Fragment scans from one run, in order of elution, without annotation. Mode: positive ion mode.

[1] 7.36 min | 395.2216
mz:395.2201 int:24
mz:390.2155 int:20
mz:374.2026 int:21
mz:373.2013 int:23
mz:372.2048 int:99
mz:369.1902 int:20
mz:368.2128 int:16
mz:367.1965 int:100
mz:351.1802 int:27
mz:349.1892 int:36
mz:331.2215 int:15
mz:331.1770 int:34
mz:203.0216 int:30
mz:191.0211 int:27
mz:191.0025 int:27
mz:189.0069 int:33
mz:181.0547 int:24
mz:174.9911 int:52

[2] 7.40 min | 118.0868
mz:118.0860 int:100
mz:76.9273 int:2

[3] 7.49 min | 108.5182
mz:106.0097 int:26
mz:104.0369 int:65
mz:97.0097 int:49
mz:96.0106 int:100
mz:87.0038 int:65
mz:84.9794 int:63
mz:77.9970 int:84

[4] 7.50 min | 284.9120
mz:281.9391 int:60
mz:281.9012 int:94
mz:279.9081 int:56
mz:264.8977 int:54
mz:261.8678 int:67
mz:260.8958 int:83
mz:256.8912 int:75
mz:251.9074 int:77
mz:243.8149 int:50
mz:242.2507 int:85
mz:238.8725 int:50
mz:234.9028 int:52
mz:228.8963 int:100
mz:217.8933 int:62
mz:192.8761 int:58
mz:181.1677 int:69
mz:115.9681 int:71
mz:101.0487 int:48

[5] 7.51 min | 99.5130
mz:97.0109 int:100
mz:88.0230 int:19
mz:88.0049 int:94
mz:78.9967 int:17

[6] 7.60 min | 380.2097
mz:359.1899 int:32
mz:358.1948 int:32
mz:357.1968 int:100
mz:357.1608 int:26
mz:355.2007 int:23
mz:339.2308 int:24
mz:339.1783 int:36
mz:338.1707 int:21
mz:333.8610 int:17
mz:203.0224 int:58
mz:195.0680 int:19
mz:191.0229 int:17
mz:191.0052 int:19
mz:189.0074 int:61
mz:186.9821 int:25
mz:185.0091 int:17
mz:181.0528 int:28
mz:174.9888 int:42

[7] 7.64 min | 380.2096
mz:359.1884 int:49
mz:357.1890 int:83
mz:355.2031 int:23
mz:339.1800 int:100
mz:337.1823 int:16
mz:335.1543 int:29
mz:239.1287 int:17
mz:217.0375 int:19
mz:203.0228 int:56
mz:199.0292 int:16
mz:185.0116 int:22
mz:181.0341 int:16
mz:174.9899 int:37
mz:171.0299 int:22
mz:163.0083 int:15
mz:146.9949 int:16
mz:143.0015 int:16
mz:130.9999 int:19

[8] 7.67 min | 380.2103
mz:359.1862 int:32
mz:358.1979 int:33
mz:357.1936 int:100
mz:355.1912 int:16
mz:341.2068 int:14
mz:340.1854 int:15
mz:339.1856 int:37
mz:337.1771 int:18
mz:321.2189 int:16
mz:241.0795 int:13
mz:205.0174 int:18
mz:203.0239 int:18
mz:189.0062 int:38
mz:185.0310 int:12
mz:184.9934 int:12
mz:174.9939 int:25
mz:170.9910 int:21
mz:143.0005 int:13

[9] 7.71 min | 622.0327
mz:622.0269 int:100
mz:619.5092 int:8
mz:579.2507 int:11
mz:497.9774 int:8
mz:445.4684 int:10
mz:354.9393 int:8
mz:339.2150 int:10
mz:309.9492 int:15
mz:287.9439 int:8
mz:265.2706 int:11
mz:245.9291 int:10
mz:243.9344 int:8
mz:232.9205 int:10
mz:226.9751 int:9
mz:204.1416 int:11
mz:147.9467 int:9
mz:117.0947 int:9
mz:83.0225 int:11

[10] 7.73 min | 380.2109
mz:359.6546 int:15
mz:359.1924 int:20
mz:357.1915 int:100
mz:357.1525 int:26
mz:341.1858 int:16
mz:340.1915 int:22
mz:339.1780 int:23
mz:333.8655 int:20
mz:203.0195 int:23
mz:199.0021 int:24
mz:189.0044 int:19
mz:185.0156 int:20
mz:174.0193 int:14
mz:167.0436 int:16
mz:157.0099 int:19
mz:153.9862 int:14
mz:152.9846 int:14
mz:95.9583 int:20

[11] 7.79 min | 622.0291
mz:622.0312 int:100
mz:619.3638 int:24
mz:594.6721 int:13
mz:557.9968 int:7
mz:540.0018 int:11
mz:425.7878 int:8
mz:425.7577 int:8
mz:391.9580 int:7
mz:366.8105 int:8
mz:338.1804 int:17
mz:333.9496 int:7
mz:331.9517 int:15
mz:298.8090 int:11
mz:290.9299 int:7
mz:272.9355 int:9
mz:229.9220 int:7
mz:213.1621 int:8
mz:184.0784 int:12

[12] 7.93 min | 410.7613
mz:410.7647 int:71
mz:392.7314 int:19
mz:377.1910 int:18
mz:366.4134 int:19
mz:363.2543 int:29
mz:361.2015 int:82
mz:356.2293 int:20
mz:346.2043 int:27
mz:344.1988 int:49
mz:343.1974 int:100
mz:288.8456 int:21
mz:223.0665 int:18
mz:211.0996 int:21
mz:194.0255 int:22
mz:184.0775 int:43
mz:163.0134 int:36
mz:157.0009 int:23
mz:86.0961 int:41

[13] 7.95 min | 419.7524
mz:368.1915 int:39
mz:322.1520 int:37
mz:267.0921 int:26
mz:247.0952 int:44
mz:225.0475 int:29
mz:223.0285 int:47
mz:207.0077 int:25
mz:204.0271 int:29
mz:197.0078 int:27
mz:191.0159 int:24
mz:187.0108 int:33
mz:185.0097 int:23
mz:184.0755 int:100
mz:177.1187 int:43
mz:163.0205 int:39
mz:125.0046 int:48
mz:121.1000 int:22
mz:85.1063 int:42

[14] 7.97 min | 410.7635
mz:410.7619 int:100
mz:392.3141 int:13
mz:381.0256 int:11
mz:378.8637 int:12
mz:371.2675 int:13
mz:362.2024 int:13
mz:361.2002 int:21
mz:355.2220 int:11
mz:348.8500 int:13
mz:344.2048 int:23
mz:343.1937 int:94
mz:342.9634 int:14
mz:339.2289 int:13
mz:325.2079 int:13
mz:250.7900 int:15
mz:207.0385 int:18
mz:186.9795 int:16
mz:167.0649 int:12

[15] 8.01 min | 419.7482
mz:417.2924 int:31
mz:365.1855 int:23
mz:363.1646 int:30
mz:361.1700 int:100
mz:358.1660 int:27
mz:339.1785 int:28
mz:282.0221 int:26
mz:272.0108 int:23
mz:264.0669 int:33
mz:213.0047 int:24
mz:212.9813 int:24
mz:205.0573 int:24
mz:195.0667 int:23
mz:189.0049 int:27
mz:184.0687 int:36
mz:167.0061 int:26
mz:163.0181 int:39
mz:140.9871 int:27

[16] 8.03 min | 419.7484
mz:408.2695 int:53
mz:408.1124 int:55
mz:361.1680 int:94
mz:360.1713 int:100
mz:359.1725 int:58
mz:358.1826 int:53
mz:292.9904 int:55
mz:247.9271 int:62
mz:237.0748 int:50
mz:235.0369 int:50
mz:208.9993 int:53
mz:201.0285 int:50
mz:199.0291 int:81
mz:184.0700 int:58
mz:157.0163 int:52
mz:142.9994 int:70
mz:86.0961 int:100
mz:85.0660 int:50

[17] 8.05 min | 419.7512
mz:363.1583 int:48
mz:361.1672 int:100
mz:358.1796 int:50
mz:350.8814 int:40
mz:306.3105 int:39
mz:285.8122 int:44
mz:267.0679 int:66
mz:229.0393 int:62
mz:223.0303 int:71
mz:211.0633 int:35
mz:209.0561 int:46
mz:193.0316 int:43
mz:184.0705 int:35
mz:167.0007 int:56
mz:166.0652 int:40
mz:163.0164 int:89
mz:119.0862 int:38
mz:85.1000 int:35

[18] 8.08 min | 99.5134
mz:98.0064 int:14
mz:97.0110 int:100
mz:89.0035 int:12
mz:88.0047 int:39

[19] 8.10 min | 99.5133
mz:97.1293 int:7
mz:97.0106 int:100
mz:96.0135 int:22
mz:92.9481 int:13
mz:88.0042 int:23
mz:87.9655 int:22

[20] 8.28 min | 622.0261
mz:622.0330 int:100
mz:620.3786 int:19
mz:620.3069 int:12
mz:619.3655 int:20
mz:582.9648 int:14
mz:553.0701 int:12
mz:440.7340 int:19
mz:438.0600 int:12
mz:413.2785 int:13
mz:410.7588 int:13
mz:371.2548 int:15
mz:359.1785 int:13
mz:344.4187 int:20
mz:306.9333 int:18
mz:297.0597 int:16
mz:247.9344 int:16
mz:224.9830 int:12
mz:222.9639 int:13

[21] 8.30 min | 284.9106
mz:283.2834 int:14
mz:279.9048 int:79
mz:273.1598 int:13
mz:264.8950 int:12
mz:263.8869 int:17
mz:262.8998 int:13
mz:261.8927 int:100
mz:258.8821 int:18
mz:256.8892 int:16
mz:243.8782 int:18
mz:238.8829 int:16
mz:237.8910 int:16
mz:233.8973 int:34
mz:220.9064 int:11
mz:210.8834 int:19
mz:209.9055 int:11
mz:147.0004 int:13
mz:116.9696 int:37

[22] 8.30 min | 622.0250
mz:622.0300 int:100
mz:620.3729 int:6
mz:606.6529 int:6
mz:599.9896 int:5
mz:540.0070 int:11
mz:539.6848 int:6
mz:518.8179 int:5
mz:494.0155 int:8
mz:483.7642 int:6
mz:422.6772 int:5
mz:388.6793 int:9
mz:364.0376 int:6
mz:353.9631 int:6
mz:286.8355 int:8
mz:246.0162 int:7
mz:184.9376 int:5
mz:136.9356 int:8
mz:115.0367 int:6

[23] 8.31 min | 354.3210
mz:354.3169 int:100
mz:351.7966 int:12
mz:340.1941 int:12
mz:332.3090 int:25
mz:331.3033 int:66
mz:320.7351 int:10
mz:314.2999 int:10
mz:295.2818 int:10
mz:264.2639 int:18
mz:235.9509 int:12
mz:184.0711 int:16
mz:183.8692 int:11
mz:175.1492 int:11
mz:140.0927 int:16
mz:117.0457 int:10
mz:101.0460 int:10
mz:95.0176 int:9
mz:75.0293 int:14

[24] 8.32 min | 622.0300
mz:622.0278 int:100
mz:619.3698 int:12
mz:618.8966 int:6
mz:555.8047 int:6
mz:540.0018 int:6
mz:516.5463 int:6
mz:412.7515 int:8
mz:412.0041 int:7
mz:367.8015 int:6
mz:313.1555 int:6
mz:293.9821 int:6
mz:291.9304 int:9
mz:260.9420 int:8
mz:241.1091 int:6
mz:228.9762 int:6
mz:198.0616 int:6
mz:185.9358 int:8
mz:135.9226 int:6

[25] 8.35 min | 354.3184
mz:354.3203 int:85
mz:349.3165 int:21
mz:349.1937 int:12
mz:338.3185 int:19
mz:335.3268 int:14
mz:332.3093 int:16
mz:331.2986 int:100
mz:328.8222 int:22
mz:314.2977 int:26
mz:313.3059 int:17
mz:228.0459 int:14
mz:224.8769 int:14
mz:217.0914 int:13
mz:159.0108 int:12
mz:115.9654 int:14
mz:113.0254 int:13
mz:103.0613 int:13
mz:95.0153 int:15

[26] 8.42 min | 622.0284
mz:622.0266 int:100
mz:620.3642 int:15
mz:619.3646 int:15
mz:619.3352 int:12
mz:601.1447 int:13
mz:558.0198 int:29
mz:555.6659 int:14
mz:414.9386 int:12
mz:397.3753 int:13
mz:355.0911 int:13
mz:329.9614 int:17
mz:302.9465 int:14
mz:269.9438 int:28
mz:220.0420 int:12
mz:184.0731 int:13
mz:166.0442 int:12
mz:133.9707 int:12
mz:114.0217 int:12

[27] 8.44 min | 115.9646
mz:115.9651 int:100
mz:109.8745 int:9
mz:96.9522 int:6
mz:92.9479 int:22
mz:74.9380 int:39

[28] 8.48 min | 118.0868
mz:118.0870 int:100
mz:92.9458 int:2

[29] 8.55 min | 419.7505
mz:372.1438 int:41
mz:367.2185 int:63
mz:363.1649 int:90
mz:358.1836 int:100
mz:356.3299 int:60
mz:274.0502 int:54
mz:241.0497 int:56
mz:225.0451 int:96
mz:219.0548 int:49
mz:194.0278 int:43
mz:184.0735 int:78
mz:181.0315 int:49
mz:171.0140 int:44
mz:170.9820 int:49
mz:167.0451 int:59
mz:163.0186 int:69
mz:133.0651 int:49
mz:125.0013 int:40

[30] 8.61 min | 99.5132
mz:97.9862 int:19
mz:97.0109 int:100
mz:96.0069 int:14
mz:78.9993 int:18

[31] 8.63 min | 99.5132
mz:98.0099 int:51
mz:97.0115 int:100
mz:88.0059 int:37

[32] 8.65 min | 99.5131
mz:98.0090 int:14
mz:97.0101 int:100
mz:92.9470 int:13
mz:88.1231 int:19
mz:88.0049 int:15

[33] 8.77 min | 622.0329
mz:622.0331 int:100
mz:620.3951 int:9
mz:619.3544 int:18
mz:604.3633 int:10
mz:578.8030 int:10
mz:540.0042 int:12
mz:539.9210 int:8
mz:538.8021 int:10
mz:490.7128 int:11
mz:481.7318 int:8
mz:479.0200 int:8
mz:477.9872 int:10
mz:350.9508 int:9
mz:289.9473 int:8
mz:227.9221 int:8
mz:223.2503 int:8
mz:113.0637 int:12
mz:89.0586 int:9

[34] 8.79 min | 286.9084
mz:285.2805 int:100
mz:285.2547 int:11
mz:285.1422 int:12
mz:281.9023 int:17
mz:280.9468 int:10
mz:262.8970 int:27
mz:256.8891 int:13
mz:254.0105 int:10
mz:245.8754 int:17
mz:243.8934 int:12
mz:238.8814 int:41
mz:235.9001 int:10
mz:233.9069 int:18
mz:228.8948 int:14
mz:194.8648 int:10
mz:169.1565 int:13
mz:135.1081 int:10
mz:103.0721 int:16

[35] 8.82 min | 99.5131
mz:98.0117 int:40
mz:97.0122 int:100
mz:93.9556 int:16
mz:88.0059 int:56
mz:77.9023 int:36

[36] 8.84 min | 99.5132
mz:98.0081 int:47
mz:97.0117 int:100
mz:96.9952 int:25
mz:89.0036 int:34
mz:88.0056 int:94
mz:87.0023 int:28

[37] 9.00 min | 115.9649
mz:115.9641 int:100
mz:110.9567 int:4
mz:102.9387 int:3
mz:94.9420 int:6
mz:92.9494 int:20

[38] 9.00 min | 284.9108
mz:279.9044 int:100
mz:279.8786 int:31
mz:263.8853 int:31
mz:262.1228 int:18
mz:261.8963 int:57
mz:258.8839 int:18
mz:251.9262 int:24
mz:246.8944 int:18
mz:238.8817 int:64
mz:236.8938 int:18
mz:235.8963 int:30
mz:234.9012 int:18
mz:233.9021 int:56
mz:231.8938 int:18
mz:228.8943 int:25
mz:225.0521 int:27
mz:201.9369 int:21
mz:115.9627 int:37

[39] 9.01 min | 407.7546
mz:399.2000 int:21
mz:398.8445 int:22
mz:398.3152 int:20
mz:387.2779 int:39
mz:339.1249 int:21
mz:337.1704 int:100
mz:335.1529 int:35
mz:334.1701 int:31
mz:279.1179 int:20
mz:243.0196 int:19
mz:225.0497 int:32
mz:189.0048 int:23
mz:184.9855 int:19
mz:184.0737 int:30
mz:165.0204 int:24
mz:160.1942 int:18
mz:128.9836 int:20
mz:93.0686 int:18

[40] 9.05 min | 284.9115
mz:281.8954 int:28
mz:280.7847 int:29
mz:279.9044 int:56
mz:278.0206 int:23
mz:263.8756 int:51
mz:261.9856 int:40
mz:261.8886 int:100
mz:260.8974 int:22
mz:252.9144 int:29
mz:242.2881 int:41
mz:241.8775 int:22
mz:233.8980 int:71
mz:230.8454 int:20
mz:228.8907 int:31
mz:211.8836 int:41
mz:210.8823 int:45
mz:204.8668 int:19
mz:192.8817 int:20

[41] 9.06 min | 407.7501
mz:386.7151 int:24
mz:339.1630 int:21
mz:338.1707 int:34
mz:337.1656 int:100
mz:335.1454 int:22
mz:334.1806 int:40
mz:253.0822 int:23
mz:189.0065 int:39
mz:188.9877 int:30
mz:187.0080 int:27
mz:185.0164 int:24
mz:184.0765 int:97
mz:183.0549 int:22
mz:169.0171 int:21
mz:167.0358 int:20
mz:163.0219 int:24
mz:153.0238 int:26
mz:86.0950 int:31

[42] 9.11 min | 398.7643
mz:398.7635 int:85
mz:370.7554 int:25
mz:369.8425 int:25
mz:353.8361 int:31
mz:338.2085 int:81
mz:337.2012 int:100
mz:335.8277 int:33
mz:331.2147 int:39
mz:319.1959 int:94
mz:250.1103 int:25
mz:229.1447 int:23
mz:206.9697 int:30
mz:184.0759 int:62
mz:169.0576 int:26
mz:163.0176 int:35
mz:137.9688 int:24
mz:135.9710 int:30
mz:86.0984 int:25

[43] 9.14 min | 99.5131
mz:97.9978 int:29
mz:97.0119 int:100
mz:88.0037 int:84

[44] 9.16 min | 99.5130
mz:99.5151 int:100
mz:98.0053 int:37
mz:97.0094 int:73
mz:88.0045 int:61

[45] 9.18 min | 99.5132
mz:99.5125 int:100
mz:88.0015 int:30

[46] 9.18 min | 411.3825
mz:393.3827 int:29
mz:372.7252 int:26
mz:352.6781 int:27
mz:341.1582 int:30
mz:340.1604 int:36
mz:339.1618 int:95
mz:338.1718 int:27
mz:337.1653 int:48
mz:243.0697 int:28
mz:195.0125 int:29
mz:174.9870 int:32
mz:173.0316 int:39
mz:163.0195 int:36
mz:126.0017 int:27
mz:124.9992 int:31
mz:109.1006 int:100
mz:86.0972 int:64
mz:81.0721 int:58

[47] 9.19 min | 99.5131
mz:98.0067 int:11
mz:97.0109 int:100
mz:92.9489 int:6
mz:88.0044 int:7

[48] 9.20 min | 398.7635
mz:398.7638 int:36
mz:379.2241 int:10
mz:378.8258 int:10
mz:355.2139 int:11
mz:350.8810 int:9
mz:349.2238 int:10
mz:338.2120 int:27
mz:337.2043 int:100
mz:337.1503 int:9
mz:335.2028 int:9
mz:313.1994 int:9
mz:273.0186 int:9
mz:234.0449 int:11
mz:197.9635 int:10
mz:161.0272 int:10
mz:133.9733 int:13
mz:121.9677 int:11
mz:115.9689 int:13

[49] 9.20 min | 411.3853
mz:411.3869 int:22
mz:409.7280 int:20
mz:409.2415 int:19
mz:408.7518 int:27
mz:340.1674 int:25
mz:339.1637 int:66
mz:338.1783 int:19
mz:337.1807 int:18
mz:241.0555 int:32
mz:191.0074 int:22
mz:189.0011 int:33
mz:184.0701 int:38
mz:170.9962 int:22
mz:163.0135 int:22
mz:162.1373 int:18
mz:144.9963 int:19
mz:125.0001 int:39
mz:109.1024 int:100

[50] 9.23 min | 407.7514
mz:407.7561 int:19
mz:352.1861 int:8
mz:340.1657 int:8
mz:339.1607 int:31
mz:338.1701 int:20
mz:337.1696 int:100
mz:334.1755 int:13
mz:203.0201 int:12
mz:191.0068 int:9
mz:189.0084 int:18
mz:185.0763 int:7
mz:184.0756 int:31
mz:181.0242 int:10
mz:163.0165 int:15
mz:140.9854 int:13
mz:124.9973 int:8
mz:109.1055 int:7
mz:86.0976 int:17

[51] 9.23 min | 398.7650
mz:398.7611 int:32
mz:379.3221 int:8
mz:375.8563 int:8
mz:355.2118 int:16
mz:351.8363 int:14
mz:344.8429 int:7
mz:338.2107 int:9
mz:337.2066 int:100
mz:334.8361 int:7
mz:331.2154 int:10
mz:319.1863 int:6
mz:279.1498 int:8
mz:263.9258 int:8
mz:209.1217 int:8
mz:135.9914 int:7
mz:135.9704 int:7
mz:102.9438 int:6
mz:97.0683 int:6

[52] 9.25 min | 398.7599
mz:398.7628 int:56
mz:379.2898 int:9
mz:379.0004 int:12
mz:357.8242 int:7
mz:355.2161 int:26
mz:351.8342 int:9
mz:337.2050 int:100
mz:333.8183 int:10
mz:331.2109 int:23
mz:319.1939 int:10
mz:299.0580 int:8
mz:271.1478 int:8
mz:239.2363 int:7
mz:184.8972 int:8
mz:184.0845 int:8
mz:135.9739 int:9
mz:115.9622 int:16
mz:111.1020 int:7

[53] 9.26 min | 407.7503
mz:398.8322 int:7
mz:361.2106 int:7
mz:340.1535 int:11
mz:339.1606 int:19
mz:337.1678 int:100
mz:335.1570 int:16
mz:334.1734 int:16
mz:264.2701 int:8
mz:225.0406 int:11
mz:191.0039 int:7
mz:189.0038 int:19
mz:184.0735 int:35
mz:181.0258 int:9
mz:177.0209 int:11
mz:163.0172 int:11
mz:143.0004 int:8
mz:125.0008 int:9
mz:86.0978 int:8

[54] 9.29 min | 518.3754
mz:518.3820 int:30
mz:516.6678 int:11
mz:516.3535 int:21
mz:516.2678 int:9
mz:515.3646 int:18
mz:478.3297 int:9
mz:474.3225 int:18
mz:473.3223 int:100
mz:418.2655 int:22
mz:417.2637 int:41
mz:362.1985 int:11
mz:361.1908 int:64
mz:306.1352 int:17
mz:305.1320 int:56
mz:286.3101 int:10
mz:281.1285 int:10
mz:249.0671 int:54
mz:185.0216 int:11

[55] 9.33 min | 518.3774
mz:516.1947 int:11
mz:515.3701 int:27
mz:504.7707 int:11
mz:478.8336 int:13
mz:475.3372 int:13
mz:474.3295 int:35
mz:473.3159 int:50
mz:470.2057 int:12
mz:452.1992 int:17
mz:418.2680 int:12
mz:417.2577 int:41
mz:362.1885 int:12
mz:361.1936 int:100
mz:306.1291 int:23
mz:305.1335 int:40
mz:282.2845 int:12
mz:255.2322 int:15
mz:249.0720 int:12

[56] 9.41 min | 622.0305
mz:622.0244 int:100
mz:620.3696 int:17
mz:619.3804 int:27
mz:573.7250 int:20
mz:573.3743 int:19
mz:556.1992 int:13
mz:540.0256 int:18
mz:511.0782 int:13
mz:477.0096 int:11
mz:331.9591 int:11
mz:324.8133 int:14
mz:311.9793 int:13
mz:269.9347 int:13
mz:258.0426 int:12
mz:221.1147 int:14
mz:158.9884 int:13
mz:87.0445 int:14
mz:80.9373 int:16

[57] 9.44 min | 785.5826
mz:785.5886 int:7
mz:783.5730 int:5
mz:782.5680 int:16
mz:781.5544 int:4
mz:185.0749 int:5
mz:184.0742 int:100

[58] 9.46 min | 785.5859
mz:785.5893 int:7
mz:783.5723 int:6
mz:782.5666 int:11
mz:781.5518 int:3
mz:185.0753 int:8
mz:184.0744 int:100

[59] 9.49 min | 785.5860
mz:785.5883 int:11
mz:783.5734 int:6
mz:782.5618 int:14
mz:781.5485 int:3
mz:185.0777 int:7
mz:184.0741 int:100
mz:125.0005 int:5

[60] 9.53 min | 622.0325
mz:622.0298 int:100
mz:620.3364 int:10
mz:619.3755 int:26
mz:618.9069 int:10
mz:618.3753 int:13
mz:597.7337 int:11
mz:585.5801 int:9
mz:574.3881 int:12
mz:573.3570 int:27
mz:415.9790 int:8
mz:336.9374 int:8
mz:316.9661 int:13
mz:285.9617 int:18
mz:233.1700 int:11
mz:184.8903 int:8
mz:117.0918 int:15
mz:87.0457 int:15
mz:80.9496 int:8

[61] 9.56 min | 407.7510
mz:407.7539 int:39
mz:398.3381 int:20
mz:340.1663 int:34
mz:339.1663 int:47
mz:337.1711 int:100
mz:246.2476 int:19
mz:240.0645 int:25
mz:203.0155 int:18
mz:199.0214 int:18
mz:193.0273 int:18
mz:189.0046 int:18
mz:185.0131 int:18
mz:184.0755 int:48
mz:174.9884 int:22
mz:173.0104 int:18
mz:169.0153 int:20
mz:163.0160 int:23
mz:86.0943 int:17

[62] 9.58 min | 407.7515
mz:407.7533 int:24
mz:340.1650 int:38
mz:339.1647 int:40
mz:338.1687 int:23
mz:337.1636 int:100
mz:335.1626 int:16
mz:264.2651 int:23
mz:240.0980 int:18
mz:213.0103 int:19
mz:195.0721 int:18
mz:191.0054 int:16
mz:189.0050 int:42
mz:184.0757 int:87
mz:181.0305 int:20
mz:169.0121 int:26
mz:163.0165 int:32
mz:125.0016 int:42
mz:95.0860 int:20

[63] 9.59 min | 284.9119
mz:280.9071 int:54
mz:279.9046 int:100
mz:261.8975 int:52
mz:258.8865 int:38
mz:256.8879 int:42
mz:244.8791 int:31
mz:238.9177 int:35
mz:235.8923 int:57
mz:233.9027 int:33
mz:223.2068 int:39
mz:211.8938 int:37
mz:210.8820 int:42
mz:156.8902 int:39
mz:141.9785 int:31
mz:118.9727 int:46
mz:116.9724 int:53
mz:115.9664 int:36
mz:80.9505 int:39

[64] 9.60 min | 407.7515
mz:407.7486 int:25
mz:380.2244 int:12
mz:341.1610 int:16
mz:339.1697 int:28
mz:338.1710 int:11
mz:337.1693 int:100
mz:334.1709 int:14
mz:282.0106 int:11
mz:225.0421 int:19
mz:205.0289 int:11
mz:201.0148 int:11
mz:189.0101 int:20
mz:185.0848 int:15
mz:184.0717 int:39
mz:181.0295 int:17
mz:174.9913 int:16
mz:140.9982 int:11
mz:124.9998 int:43

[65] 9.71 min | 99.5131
mz:97.0097 int:100
mz:88.0230 int:26
mz:88.0048 int:51

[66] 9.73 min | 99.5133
mz:99.5155 int:62
mz:98.0065 int:16
mz:97.5127 int:15
mz:97.0104 int:100
mz:88.0031 int:20

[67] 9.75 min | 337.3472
mz:337.3521 int:100
mz:335.2084 int:6
mz:319.3434 int:17
mz:300.8165 int:5
mz:298.3158 int:6
mz:295.7939 int:11
mz:292.2475 int:8
mz:273.9891 int:6
mz:229.0524 int:6
mz:209.0478 int:7
mz:187.9561 int:5
mz:185.1721 int:5
mz:185.0116 int:6
mz:175.9834 int:5
mz:97.0933 int:9
mz:93.0721 int:4
mz:85.1020 int:6
mz:79.0496 int:8

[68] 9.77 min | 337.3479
mz:337.3495 int:100
mz:335.7844 int:4
mz:319.3331 int:4
mz:298.3201 int:9
mz:270.8511 int:4
mz:253.0779 int:6
mz:237.2939 int:3
mz:237.0260 int:6
mz:230.9106 int:5
mz:218.9125 int:5
mz:214.0450 int:6
mz:184.2179 int:6
mz:184.0556 int:5
mz:162.9117 int:8
mz:95.0840 int:19

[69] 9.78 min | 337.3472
mz:337.3484 int:100
mz:335.8306 int:6
mz:331.2119 int:6
mz:319.3485 int:9
mz:316.1095 int:5
mz:311.8856 int:10
mz:304.3038 int:7
mz:296.9005 int:6
mz:295.3265 int:7
mz:289.0523 int:7
mz:203.0038 int:6
mz:185.0168 int:8
mz:184.8857 int:7
mz:184.0723 int:7
mz:180.9175 int:7
mz:174.9946 int:5
mz:123.1188 int:7
mz:95.0867 int:6

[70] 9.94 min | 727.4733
mz:727.4761 int:100
mz:725.4916 int:19
mz:725.3726 int:3
mz:724.9984 int:38
mz:693.1821 int:3
mz:675.4448 int:3
mz:563.3649 int:3
mz:542.4913 int:3
mz:418.2247 int:3
mz:410.4876 int:5
mz:371.2454 int:3
mz:319.2080 int:5
mz:284.1599 int:4
mz:185.0750 int:5
mz:184.0749 int:82
mz:124.9984 int:4
mz:104.1082 int:3
mz:87.0431 int:10

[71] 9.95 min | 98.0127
mz:88.0065 int:100

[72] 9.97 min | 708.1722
mz:708.1681 int:100
mz:706.5385 int:9
mz:705.4333 int:14
mz:694.8009 int:8
mz:553.0610 int:9
mz:461.7292 int:9
mz:446.1169 int:10
mz:373.0979 int:13
mz:372.1123 int:10
mz:287.0108 int:10
mz:223.0667 int:8
mz:184.8948 int:9
mz:184.0816 int:23
mz:175.1354 int:16
mz:167.0571 int:8
mz:117.0948 int:16
mz:115.0743 int:9
mz:87.0446 int:34

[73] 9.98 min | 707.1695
mz:707.1677 int:100
mz:705.4332 int:6
mz:704.5973 int:5
mz:447.0887 int:5
mz:445.1173 int:7
mz:374.1052 int:5
mz:373.1069 int:8
mz:361.0302 int:6
mz:356.0750 int:7
mz:355.0653 int:5
mz:301.0622 int:8
mz:299.0607 int:8
mz:261.1653 int:6
mz:223.0659 int:5
mz:184.0752 int:16
mz:175.1311 int:7
mz:131.0904 int:5
mz:87.0443 int:21

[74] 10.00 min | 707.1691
mz:707.1679 int:100
mz:703.5773 int:10
mz:447.1175 int:13
mz:441.3007 int:7
mz:373.1068 int:16
mz:372.1000 int:13
mz:371.0990 int:11
mz:355.0678 int:15
mz:302.0624 int:11
mz:299.0609 int:10
mz:285.0075 int:11
mz:223.0598 int:9
mz:203.1291 int:7
mz:184.0738 int:28
mz:175.1285 int:11
mz:150.1623 int:8
mz:117.0955 int:9
mz:87.0451 int:22

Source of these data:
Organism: Mus musculus
Mass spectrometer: Bruker impact HD (Q-TOF)
Time: embryonic day 17.5
Material: serum
Study: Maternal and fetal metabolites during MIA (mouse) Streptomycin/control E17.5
